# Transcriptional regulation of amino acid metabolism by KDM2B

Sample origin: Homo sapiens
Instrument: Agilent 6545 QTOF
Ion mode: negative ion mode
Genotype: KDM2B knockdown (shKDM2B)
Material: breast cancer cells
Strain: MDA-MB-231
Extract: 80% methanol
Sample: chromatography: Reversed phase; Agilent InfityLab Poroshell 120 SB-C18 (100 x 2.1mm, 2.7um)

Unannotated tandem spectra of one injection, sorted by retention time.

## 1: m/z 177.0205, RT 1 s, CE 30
Mass: 78.958 100.008 101.004 131.015 133.031 141.867 146.026 174.009 175.006 177.021
I: 21 126 999 52 92 53 245 21 162 62

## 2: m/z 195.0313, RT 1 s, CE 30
Mass: 61.009 70.936 89.003 92.928 116.999 130.991 158.845 160.840 190.999 193.015
I: 50 29 87 39 42 41 23 999 30 32

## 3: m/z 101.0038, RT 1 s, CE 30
Mass: 57.033 71.959 87.024 101.004
I: 69 133 68 999

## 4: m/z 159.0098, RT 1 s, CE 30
Mass: 51.914 72.992 87.989 97.028 100.007 101.004 114.987 130.982 141.867 159.010
I: 13 12 13 12 67 178 24 51 16 999

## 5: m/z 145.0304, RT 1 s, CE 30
Mass: 71.683 77.311 87.024 92.621 101.004 136.610 145.030
I: 91 61 205 71 189 62 999

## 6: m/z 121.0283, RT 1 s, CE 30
Mass: 52.917 57.904 63.046 68.881 105.104 121.028
I: 39 38 44 46 46 999

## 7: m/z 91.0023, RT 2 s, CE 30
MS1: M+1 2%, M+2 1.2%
Mass: 50.833 52.989 58.421 70.394 71.863 72.992 73.698 73.918 74.701
I: 790 739 714 683 999 886 698 722 742

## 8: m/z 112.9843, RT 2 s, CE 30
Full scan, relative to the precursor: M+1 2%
Mass: 68.994 71.344 112.985
I: 999 28 53

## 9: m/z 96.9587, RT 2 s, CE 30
Mass: 71.317 78.957 79.956 86.841 96.958
I: 15 378 41 11 999

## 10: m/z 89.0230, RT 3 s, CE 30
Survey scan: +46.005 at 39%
Mass: 59.845 60.992 71.329 89.023
I: 85 93 184 999

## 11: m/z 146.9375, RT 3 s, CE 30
Mass: 70.069 84.069 102.948 129.056
I: 729 660 999 706

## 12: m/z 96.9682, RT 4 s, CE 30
Mass: 58.991 78.957 79.956 92.059
I: 22 999 80 21

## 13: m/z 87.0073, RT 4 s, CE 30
Mass: 56.927 64.037 82.032 87.007
I: 320 354 355 999

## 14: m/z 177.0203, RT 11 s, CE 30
Mass: 78.958 100.008 101.003 131.015 133.030 141.867 146.026 174.009 175.003 177.019
I: 39 136 999 82 138 85 307 29 176 78

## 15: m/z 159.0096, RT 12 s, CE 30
Mass: 72.992 97.064 98.997 100.008 101.004 102.988 114.987 119.888 130.982 159.010
I: 13 21 15 54 172 20 17 12 76 999

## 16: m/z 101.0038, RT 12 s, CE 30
Mass: 57.126 65.895 70.936 72.771 74.113 76.164 101.004
I: 68 85 151 82 88 82 999

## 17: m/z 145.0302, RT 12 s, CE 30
Mass: 59.996 64.075 87.024 101.004 145.030
I: 74 79 266 236 999

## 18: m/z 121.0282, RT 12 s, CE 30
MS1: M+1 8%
Mass: 62.418 72.275 72.516 75.805 121.028
I: 41 40 50 43 999

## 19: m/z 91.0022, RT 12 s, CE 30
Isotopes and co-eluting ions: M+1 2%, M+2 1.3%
Mass: 71.863
I: 999

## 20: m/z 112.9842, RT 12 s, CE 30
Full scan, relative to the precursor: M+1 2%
Mass: 68.994 112.984
I: 999 41

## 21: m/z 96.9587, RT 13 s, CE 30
Mass: 72.935 78.957 79.956 96.958
I: 10 358 42 999

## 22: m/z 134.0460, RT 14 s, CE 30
Mass: 75.007 104.939 107.035 134.047
I: 76 71 133 999

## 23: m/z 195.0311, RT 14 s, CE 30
Mass: 89.003 92.928 130.991 158.847 160.840
I: 35 25 27 23 999

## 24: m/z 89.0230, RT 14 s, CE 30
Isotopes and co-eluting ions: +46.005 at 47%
Mass: 54.893 59.012 60.992 74.905 89.023
I: 84 101 99 85 999

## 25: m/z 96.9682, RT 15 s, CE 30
Mass: 78.957 79.956
I: 999 103

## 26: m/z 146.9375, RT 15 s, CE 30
Mass: 51.956 59.040 101.004 102.947 123.165 139.096
I: 487 419 685 999 471 443

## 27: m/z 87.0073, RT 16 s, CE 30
Mass: 58.076 76.037 83.911 87.007
I: 260 265 277 999

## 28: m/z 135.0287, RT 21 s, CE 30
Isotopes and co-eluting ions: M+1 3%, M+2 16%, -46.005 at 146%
Mass: 50.076 53.921 75.007 135.028
I: 383 351 999 757

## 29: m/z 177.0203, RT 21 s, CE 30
Mass: 100.008 101.004 131.015 132.034 133.031 134.026 141.867 146.026 175.004 177.021
I: 148 999 68 30 166 34 102 352 166 82

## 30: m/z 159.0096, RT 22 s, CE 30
Mass: 71.952 100.008 100.882 101.004 115.019 116.002 130.983 159.010
I: 15 56 8 191 17 11 44 999

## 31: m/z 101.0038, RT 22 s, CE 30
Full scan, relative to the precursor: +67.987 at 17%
Mass: 71.258 101.004
I: 196 999

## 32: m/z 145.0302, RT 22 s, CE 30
Mass: 61.021 70.935 87.024 101.004 145.030
I: 70 199 189 245 999

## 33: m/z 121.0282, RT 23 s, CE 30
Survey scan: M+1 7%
Mass: 55.481 57.320 65.862 72.514 79.202 96.241 107.524 121.028
I: 36 37 43 55 38 39 39 999

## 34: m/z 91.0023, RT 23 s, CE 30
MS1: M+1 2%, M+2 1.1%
Mass: 60.331 71.863 72.774 72.992 76.095
I: 536 999 575 596 650

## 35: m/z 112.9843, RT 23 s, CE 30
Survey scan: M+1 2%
Mass: 68.994 112.985
I: 999 40

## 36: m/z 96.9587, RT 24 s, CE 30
Mass: 78.957 79.956 96.958
I: 376 42 999

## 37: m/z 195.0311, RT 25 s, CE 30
Mass: 89.004 130.991 160.840
I: 31 37 999

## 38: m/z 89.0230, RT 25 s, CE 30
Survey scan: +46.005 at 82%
Mass: 57.526 60.992 61.710 67.936 89.023
I: 103 198 79 86 999

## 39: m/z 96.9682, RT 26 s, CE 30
Mass: 72.935 78.957 79.956
I: 23 999 104

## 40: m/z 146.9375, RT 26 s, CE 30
Mass: 73.152 98.072 102.947 130.042
I: 555 490 999 522

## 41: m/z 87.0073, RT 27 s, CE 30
Mass: 72.938 87.008
I: 206 999

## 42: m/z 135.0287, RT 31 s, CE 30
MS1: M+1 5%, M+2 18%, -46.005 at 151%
Mass: 50.039 50.956 63.050 75.007 87.007 112.023 135.028
I: 472 444 474 803 506 426 999

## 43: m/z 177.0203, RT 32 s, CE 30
Mass: 100.008 101.004 102.008 131.014 133.030 141.868 146.026 174.009 175.004 177.019
I: 131 999 32 59 156 76 353 34 160 98

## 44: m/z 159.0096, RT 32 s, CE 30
Mass: 71.954 97.064 100.008 101.004 115.019 116.002 130.982 141.867 159.010
I: 20 16 48 158 15 12 46 15 999

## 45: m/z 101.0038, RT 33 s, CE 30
Mass: 64.054 67.910 101.003
I: 66 70 999

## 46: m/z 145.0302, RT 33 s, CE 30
Mass: 87.024 93.512 101.004 101.821 145.030
I: 211 69 247 67 999

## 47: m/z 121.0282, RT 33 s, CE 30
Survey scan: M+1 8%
Mass: 55.948 90.938 91.900 121.028
I: 35 42 40 999

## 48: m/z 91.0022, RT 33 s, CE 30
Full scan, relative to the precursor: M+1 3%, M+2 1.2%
Mass: 50.482 51.100 53.304 72.356 73.587 87.157
I: 865 883 804 737 721 999

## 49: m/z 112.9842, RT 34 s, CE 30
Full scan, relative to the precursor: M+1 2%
Mass: 68.994 72.066 112.985
I: 999 23 42

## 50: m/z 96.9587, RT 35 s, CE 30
Mass: 71.671 78.957 79.956 96.958
I: 11 361 50 999

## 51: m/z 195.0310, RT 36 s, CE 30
Mass: 89.003 130.991 160.840
I: 45 58 999

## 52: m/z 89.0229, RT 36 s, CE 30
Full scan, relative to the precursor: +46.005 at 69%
Mass: 60.992 71.012 72.992 89.023
I: 197 84 122 999

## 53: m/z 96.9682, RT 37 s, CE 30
Mass: 78.957 79.956
I: 999 121

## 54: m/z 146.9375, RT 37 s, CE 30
Mass: 71.242 97.375 101.004 102.948
I: 999 470 575 731

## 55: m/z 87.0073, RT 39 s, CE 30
Mass: 51.229 59.369 59.819 74.419 87.007
I: 243 230 253 260 999

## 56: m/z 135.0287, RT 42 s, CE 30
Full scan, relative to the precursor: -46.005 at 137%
Mass: 59.024 75.007 135.030
I: 706 999 951

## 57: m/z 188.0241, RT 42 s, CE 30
Mass: 87.007 100.008 101.004 101.951 132.917 143.864 145.015 146.011 160.912 188.025
I: 228 265 957 477 355 172 350 999 228 322

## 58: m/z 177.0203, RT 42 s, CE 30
Mass: 78.957 92.995 100.008 101.004 131.015 133.031 141.867 146.026 175.006 177.019
I: 45 40 144 999 71 180 111 339 168 86

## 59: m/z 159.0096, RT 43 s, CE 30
Mass: 71.952 75.007 97.064 100.008 101.004 114.987 130.982 159.010
I: 10 10 10 57 181 17 45 999

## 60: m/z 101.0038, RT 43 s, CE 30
Mass: 65.598 71.256 101.004
I: 68 150 999

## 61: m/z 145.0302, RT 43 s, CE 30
Mass: 70.934 87.024 101.004 139.973 145.030
I: 227 222 250 85 999

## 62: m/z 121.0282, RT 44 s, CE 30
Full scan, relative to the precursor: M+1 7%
Mass: 52.264 53.281 56.587 60.330 62.915 72.515 103.376 112.179 121.028
I: 36 35 37 34 35 39 33 46 999

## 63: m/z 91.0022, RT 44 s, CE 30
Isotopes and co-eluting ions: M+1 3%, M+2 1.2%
Mass: 52.924 68.984 72.992
I: 947 981 999

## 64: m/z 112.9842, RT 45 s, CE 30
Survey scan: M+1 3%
Mass: 68.994 112.984
I: 999 49

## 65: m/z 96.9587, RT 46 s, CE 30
Mass: 71.668 78.957 79.956 96.958
I: 18 410 40 999

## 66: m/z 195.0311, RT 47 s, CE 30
Mass: 89.003 92.928 116.998 130.991 160.840
I: 33 39 22 58 999

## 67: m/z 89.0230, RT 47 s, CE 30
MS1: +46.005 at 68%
Mass: 60.992 64.401 71.500 72.992 81.260 89.023
I: 106 69 77 131 71 999

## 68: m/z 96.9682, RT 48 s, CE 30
Mass: 71.228 78.957 79.956
I: 33 999 95

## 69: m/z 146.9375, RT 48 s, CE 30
Mass: 53.852 59.201 69.259 78.745 101.004 102.948
I: 503 509 587 589 732 999

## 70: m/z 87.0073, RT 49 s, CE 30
Mass: 58.666 72.667 87.007
I: 293 466 999

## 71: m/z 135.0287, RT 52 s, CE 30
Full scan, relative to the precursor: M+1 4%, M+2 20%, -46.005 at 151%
Mass: 72.938 75.007 135.030
I: 847 909 999

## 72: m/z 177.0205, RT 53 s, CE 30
Mass: 100.008 101.004 113.001 131.016 133.030 134.026 141.867 146.026 175.004 177.020
I: 138 999 31 58 174 30 87 355 197 85

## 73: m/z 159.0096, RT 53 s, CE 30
Mass: 52.992 71.954 97.064 100.008 101.004 102.987 114.987 130.982 141.867 159.010
I: 8 11 16 62 171 13 14 45 10 999

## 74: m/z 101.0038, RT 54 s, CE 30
Mass: 70.637 71.257 101.004
I: 82 153 999

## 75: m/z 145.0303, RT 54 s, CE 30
Mass: 69.068 72.937 86.109 87.024 101.004 145.030
I: 59 58 62 190 286 999

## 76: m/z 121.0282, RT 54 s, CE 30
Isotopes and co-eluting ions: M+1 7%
Mass: 52.782 63.035 70.258 70.934 79.213 121.028
I: 38 38 40 115 51 999

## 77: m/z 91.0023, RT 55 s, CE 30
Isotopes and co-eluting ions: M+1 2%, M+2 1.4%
Mass: 59.241 71.862 84.774
I: 568 999 637

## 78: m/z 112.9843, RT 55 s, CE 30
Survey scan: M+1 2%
Mass: 68.994 112.985
I: 999 58

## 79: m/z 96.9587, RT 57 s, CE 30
Mass: 78.957 79.956 96.958
I: 404 31 999

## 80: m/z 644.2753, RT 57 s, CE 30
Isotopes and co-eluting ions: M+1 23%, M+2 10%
Mass: 112.040 119.034 165.076 202.083 219.110 244.107 261.132 262.131 318.120 486.874
I: 28 31 23 29 292 94 999 35 32 23

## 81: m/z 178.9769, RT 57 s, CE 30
Mass: 58.993 90.997 101.004 103.000 133.008 134.026 134.986 143.864 150.952 178.977
I: 113 172 38 28 27 43 999 26 44 275

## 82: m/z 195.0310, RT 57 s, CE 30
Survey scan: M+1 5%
Mass: 61.009 75.007 89.003 92.928 116.998 119.014 130.991 148.984 160.840 193.015
I: 214 167 546 154 195 155 470 481 999 292

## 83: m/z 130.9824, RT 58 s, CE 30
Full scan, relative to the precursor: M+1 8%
Mass: 51.897 68.534 71.667 87.216 97.428 118.693
I: 339 413 999 396 429 406

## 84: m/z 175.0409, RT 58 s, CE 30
Mass: 100.007 101.003 118.965 145.030 146.026 146.961 175.041
I: 43 57 86 21 66 999 161

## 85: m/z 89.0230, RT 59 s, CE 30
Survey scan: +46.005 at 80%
Mass: 59.012 60.992 72.992 89.023
I: 160 204 114 999

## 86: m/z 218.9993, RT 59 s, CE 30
Mass: 112.984 114.987 142.983 143.984 146.959 159.858 170.977 172.993 173.996 190.987
I: 28 78 384 46 28 22 115 999 97 38

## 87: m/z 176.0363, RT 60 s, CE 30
Mass: 61.987 100.008 101.004 118.965 133.031 146.026 146.961 147.963 148.965 176.036
I: 135 108 389 153 41 261 999 165 34 43

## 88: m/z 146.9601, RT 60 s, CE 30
Mass: 101.004 102.868 118.965 125.876
I: 470 334 999 303

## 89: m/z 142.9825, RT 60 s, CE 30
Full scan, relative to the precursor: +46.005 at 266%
Mass: 52.073 70.070 81.916 114.987 115.989 142.983
I: 75 273 87 999 112 149

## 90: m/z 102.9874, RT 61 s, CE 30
Mass: 50.977 54.030 74.992 76.206
I: 656 633 999 625

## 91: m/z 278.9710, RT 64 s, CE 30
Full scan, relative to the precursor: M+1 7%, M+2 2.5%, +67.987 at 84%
Mass: 75.007 112.985 142.996
I: 999 70 532

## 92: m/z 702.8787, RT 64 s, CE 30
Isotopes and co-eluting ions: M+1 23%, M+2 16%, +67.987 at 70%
Mass: 70.022 112.985 142.994 158.978 159.979 180.971 226.966 227.968 248.959 294.953
I: 30 114 63 625 45 26 999 86 24 158

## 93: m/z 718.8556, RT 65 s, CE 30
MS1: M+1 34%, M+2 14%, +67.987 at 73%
Mass: 112.985 142.996 158.978 174.955 226.965 242.944 294.953 310.929 378.855 446.848
I: 247 39 291 999 379 910 70 135 68 137

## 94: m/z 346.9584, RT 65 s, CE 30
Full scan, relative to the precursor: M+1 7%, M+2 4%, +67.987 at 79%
Mass: 75.007 112.984 142.996
I: 571 167 999

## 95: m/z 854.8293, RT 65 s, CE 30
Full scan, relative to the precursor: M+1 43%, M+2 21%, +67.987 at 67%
Mass: 112.985 158.977 174.956 226.966 242.945 294.953 310.929 446.848 514.831 582.829
I: 594 263 601 519 910 149 303 687 999 159

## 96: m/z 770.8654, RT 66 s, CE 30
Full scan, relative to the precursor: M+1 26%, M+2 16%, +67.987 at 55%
Mass: 112.985 142.995 158.978 180.971 226.966 227.968 248.962 294.954 322.904 520.789
I: 419 84 490 43 999 85 52 216 47 39

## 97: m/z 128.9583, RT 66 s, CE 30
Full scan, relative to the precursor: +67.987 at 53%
Mass: 52.236 68.866 72.292 108.256 109.199
I: 968 958 890 897 999

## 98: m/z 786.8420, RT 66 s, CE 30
Mass: 112.985 174.955 226.965 242.945 378.855 446.849 514.833 532.795 582.762 712.777
I: 999 124 130 231 83 353 177 95 64 64

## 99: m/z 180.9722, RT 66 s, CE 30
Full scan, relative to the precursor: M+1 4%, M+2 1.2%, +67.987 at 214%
Mass: 96.968 112.985
I: 43 999

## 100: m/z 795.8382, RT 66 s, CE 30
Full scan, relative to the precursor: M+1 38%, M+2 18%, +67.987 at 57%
Mass: 75.007 102.955 112.985 180.971 248.962 470.825 476.812 478.803 544.775 566.753
I: 74 76 999 81 88 74 74 69 47 59
